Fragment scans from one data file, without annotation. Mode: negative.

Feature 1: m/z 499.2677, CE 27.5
Peak m/z	59.014	78.959	152.996	227.033	245.043	271.228	272.231	499.265
int	76.8	26.0	43.7	10.0	5.6	100.0	7.0	67.4

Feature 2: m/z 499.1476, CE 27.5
Peak m/z	96.960	191.056	401.182
int	100.0	7.6	6.4

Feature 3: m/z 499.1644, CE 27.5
Peak m/z	120.997	499.164
int	100.0	8.6

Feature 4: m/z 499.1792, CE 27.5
Peak m/z	61.988	99.045	99.926	100.933	115.921	116.929	399.127	400.133	499.179
int	4.4	3.4	44.0	9.5	70.1	8.3	3.6	3.2	100.0

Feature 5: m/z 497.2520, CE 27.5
Peak m/z	59.014	71.050	78.959	122.037	149.061	152.996	175.113	176.085	177.092	189.091	197.191	223.206	225.222	227.032	233.155	248.143	249.150	251.201	267.160	269.212	270.216	317.212	497.245
int	4.6	9.9	20.0	14.4	6.4	40.6	6.8	4.2	10.6	4.3	17.8	8.5	26.0	7.4	8.4	5.0	4.0	5.0	8.4	100.0	7.5	4.2	64.1

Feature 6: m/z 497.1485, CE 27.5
Peak m/z	74.991	118.981
int	14.5	100.0

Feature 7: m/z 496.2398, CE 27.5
Peak m/z	61.988
int	100.0

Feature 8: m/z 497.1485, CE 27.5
Peak m/z	59.014	120.997
int	5.2	100.0

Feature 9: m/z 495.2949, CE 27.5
Peak m/z	78.959	152.996	171.006	227.032	245.043	267.233	301.217	302.221
int	33.0	45.9	5.7	4.6	29.9	23.4	100.0	9.0

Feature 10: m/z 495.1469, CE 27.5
Peak m/z	61.988
int	100.0

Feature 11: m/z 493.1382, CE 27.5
Peak m/z	96.960
int	100.0

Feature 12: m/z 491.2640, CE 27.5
Peak m/z	359.222	360.226
int	100.0	9.4

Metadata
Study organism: Helianthus annuus
Mass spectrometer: Q Exactive
Title: Reference metabolome of Helianthus annuus, several tissues, redundant spectra removed
